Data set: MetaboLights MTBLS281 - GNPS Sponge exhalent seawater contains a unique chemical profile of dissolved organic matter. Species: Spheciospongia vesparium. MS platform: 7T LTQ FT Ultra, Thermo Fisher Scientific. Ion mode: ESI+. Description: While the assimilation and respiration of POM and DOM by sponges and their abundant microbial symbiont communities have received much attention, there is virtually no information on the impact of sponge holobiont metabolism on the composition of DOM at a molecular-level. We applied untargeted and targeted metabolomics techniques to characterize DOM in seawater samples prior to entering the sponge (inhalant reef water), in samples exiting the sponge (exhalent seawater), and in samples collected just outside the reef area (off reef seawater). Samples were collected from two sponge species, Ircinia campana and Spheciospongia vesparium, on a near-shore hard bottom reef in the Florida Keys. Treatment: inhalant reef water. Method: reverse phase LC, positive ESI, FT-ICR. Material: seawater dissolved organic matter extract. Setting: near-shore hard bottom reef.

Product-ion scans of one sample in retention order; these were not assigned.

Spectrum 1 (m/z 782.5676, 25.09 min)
- >33%: 230.8797 356.3534 373.4283 379.1757 421.1769 478.4785 480.3393 496.5035 551.3212 588.8276 598.3948 637.2189 703.0961 735.9412 738.2887 746.1447 764.1188 773.0129

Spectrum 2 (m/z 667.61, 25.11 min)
- >33%: 423.1325 489.3918 528.0375 535.6608 539.3278 550.5336 587.0617 595.4748 600.1276 603.7343 606.9803 621.4993 624.4435 630.9181 631.7883 649.0505 649.5883 650.3517

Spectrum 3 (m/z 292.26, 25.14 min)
- >33%: 219.1107
- 8-33%: 274.2299
- <8%: 232.1454 246.0696 250.1721 264.1538 275.3109

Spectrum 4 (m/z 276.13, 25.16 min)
- >33%: 258.1920
- 8-33%: 165.0593 176.0169 190.0939 205.2143 216.1637 219.1221 220.2099 230.2336 232.1493 234.0987 248.2386 257.3061 259.1173 261.1362
- <8%: 218.0970 231.1363 245.1822

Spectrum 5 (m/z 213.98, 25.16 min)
- >33%: 172.8685 196.1027
- 8-33%: 130.0758 152.1104 154.1258 158.1485 168.1931 169.1069 171.1285 172.0088 186.1727 195.1152 197.0607 198.0920
- <8%: 123.9451 138.9065 156.9588 184.8542

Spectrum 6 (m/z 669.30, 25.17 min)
- >33%: 536.1608 651.1053 652.0214
- 8-33%: 331.3086 369.0347 405.2818 466.2091 507.0775 512.4525 580.1869 597.4171 611.8370 615.4698 625.2990 627.0798 633.0924 639.3286 641.5595

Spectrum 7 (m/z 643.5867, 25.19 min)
- >33%: 599.4760 625.0693
- 8-33%: 296.1314 339.0713 345.9892 471.4864 515.3912 523.2900 525.0351 559.2277 563.9311 586.3256 600.3660 607.2137 608.3672 615.6340 617.6707 626.0513

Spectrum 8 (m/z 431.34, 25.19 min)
- >33%: 413.2818
- 8-33%: 362.7765 414.1602
- <8%: 315.0302 371.3149 388.2925 390.2522 395.2983 401.1288

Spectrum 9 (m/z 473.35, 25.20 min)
- >33%: 413.2654 431.4133 455.1117
- 8-33%: 415.1428 429.2913 430.8136 445.2279 456.2154 473.3512
- <8%: 298.3271 399.2026 410.4685 426.1531 427.9835 432.2691 433.1885 437.3520 454.2673

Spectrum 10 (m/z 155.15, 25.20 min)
- >33%: 72.8801
- 8-33%: 136.9494
- <8%: 113.0376 127.1532 138.0195

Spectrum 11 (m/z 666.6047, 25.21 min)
- >33%: 598.2674 609.3218 619.9871 623.3657 648.0489 649.2281
- 8-33%: 291.1201 318.2366 457.9873 485.0970 491.3197 505.3629 519.1511 602.7549 606.5084 630.2240 634.6611 637.3489

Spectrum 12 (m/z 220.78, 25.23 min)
- >33%: 179.0977 202.0647 203.0292 204.0563
- 8-33%: 150.0826 160.9930 161.8956 162.9704 164.0973 173.9584 174.9960 176.0611 177.0359 177.9949 189.0658 191.1884 191.9832 193.1476

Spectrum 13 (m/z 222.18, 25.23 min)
- >33%: 204.0813
- 8-33%: 162.0726 163.1846 164.1476 165.9197 176.0479 178.0887 180.9977 194.0735 204.9543
- <8%: 130.8608 135.9445 152.1230 177.1630 179.1544 179.9682 189.9301 207.1616

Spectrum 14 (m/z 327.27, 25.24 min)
- >33%: 309.1406 310.2055
- 8-33%: 213.1453 226.9618 231.2224 255.0723 281.0687 282.2256 285.1537 299.2857
- <8%: 111.0538 199.0107 249.1669 259.1291 269.2038 271.1154 290.9821 311.1827

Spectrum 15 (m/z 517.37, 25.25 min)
- >33%: 471.0558 473.2390 499.2376 500.2653
- 8-33%: 277.9780 387.0541 389.0108 391.0012 407.3098 429.3161 455.2812 458.1846 459.2193 472.0840 475.4551 481.1100 490.1718 498.5314

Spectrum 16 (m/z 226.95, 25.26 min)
- >33%: 158.8137 209.0149
- 8-33%: 164.1282 166.0009 167.9704 181.1381 191.0468 197.0595 198.1407 199.1997 208.0893 210.1145
- <8%: 178.1314 180.1703 182.1473 183.2230 184.1064 186.0156

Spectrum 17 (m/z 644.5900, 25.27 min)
- >33%: 583.1938 600.2775 626.8432
- 8-33%: 214.1548 220.2355 307.3551 332.2075 357.0742 443.7809 513.4232 560.9011 563.4862 575.9418 588.2926 598.2079 608.9999 617.2947 626.0479

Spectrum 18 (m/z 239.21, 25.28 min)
- >33%: 197.0467 221.1525
- 8-33%: 179.0773 193.0334 222.0126 224.1351
- <8%: 149.9915 155.9804 164.0256 175.1302 180.0560 184.0121 195.0921 196.1125 197.9248 203.2285 206.9747 209.1081

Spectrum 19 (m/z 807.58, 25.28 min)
- >33%: 670.6903 789.2231
- 8-33%: 437.4767 439.3819 471.0630 483.2526 513.1483 513.8533 679.9114 687.9296 691.8710 706.4904 720.0308 733.3951 749.5651 761.2888 769.2325 790.2313

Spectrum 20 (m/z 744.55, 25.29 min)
- >33%: 437.2523 495.4954 603.4377 686.4554 698.9639 725.7025 726.2042 726.9244
- 8-33%: 362.2448 387.0544 618.3491 653.8073 663.5872 700.5029 707.6590 708.7294 714.2308 727.4828

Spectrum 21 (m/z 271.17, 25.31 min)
- >33%: 201.0302 253.1611 256.1441
- 8-33%: 173.1424 197.0728 215.1080 225.2646 228.9985 241.1116 243.2038 254.0993
- <8%: 157.1364 159.1097 213.0729 227.1995 228.0314 230.1287 235.0767

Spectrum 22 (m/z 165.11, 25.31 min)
- >33%: 123.9012 148.0204
- 8-33%: 83.0208 122.8483 137.1659 146.9626
- <8%: 109.9067 144.0091

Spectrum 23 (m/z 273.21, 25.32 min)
- >33%: 199.0145 240.9593 255.0939
- 8-33%: 188.9921 214.1696 215.1983 227.2171 228.2833 230.0914 231.1219 244.0488 245.0486 256.1606 258.0666 258.8994
- <8%: 185.0575 202.1015 229.0701

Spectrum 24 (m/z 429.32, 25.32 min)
- >33%: 411.1401
- 8-33%: 240.2812 301.3130 302.1657 341.1727 361.0413 369.2601 370.4407 384.1581 385.1850 386.4350 387.2696 393.0098 396.9947 402.2825 412.2274 419.4604
- <8%: 383.1825

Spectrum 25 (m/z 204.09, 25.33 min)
- >33%: 125.9927 167.9564 186.0411
- 8-33%: 138.0033 147.9536 176.0736 187.0533 189.0849
- <8%: 122.1250 161.0373 161.9258 163.0121

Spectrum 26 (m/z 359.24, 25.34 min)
- >33%: 315.0272 341.1521 342.0463
- 8-33%: 242.8929 257.0147 258.1404 287.0376 288.2375 299.1215 300.0476 313.1536 313.9865 317.2285 323.1677 324.1028 331.3517 332.2044 340.2687

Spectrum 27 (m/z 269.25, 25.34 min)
- >33%: 237.1141 251.0909
- 8-33%: 171.0426 185.1973 195.0206 210.1287 213.1373 219.1081 226.1465 227.0310 233.2632 241.1525 252.0149
- <8%: 149.1555 184.1956 223.0675 241.9984 254.1738

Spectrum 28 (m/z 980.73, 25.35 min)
- >33%: 655.2244 921.6609 922.5482
- 8-33%: 462.7932 620.1232 640.0107 802.2193 807.7462 912.1935
- <8%: 630.2500 782.0834

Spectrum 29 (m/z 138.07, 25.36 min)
- >33%: 95.8915 121.1296
- 8-33%: 68.9235 119.9214
- <8%: 81.9156 108.9980 111.0990

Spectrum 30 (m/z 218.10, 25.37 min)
- >33%: 199.9867 218.0976
- 8-33%: 167.9159 176.1083 176.9533 185.9718 201.1732
- <8%: 126.0432 136.9261 140.0981 160.1859 161.1220 171.9681 175.1350 189.1535 190.0824 190.8822 203.1267
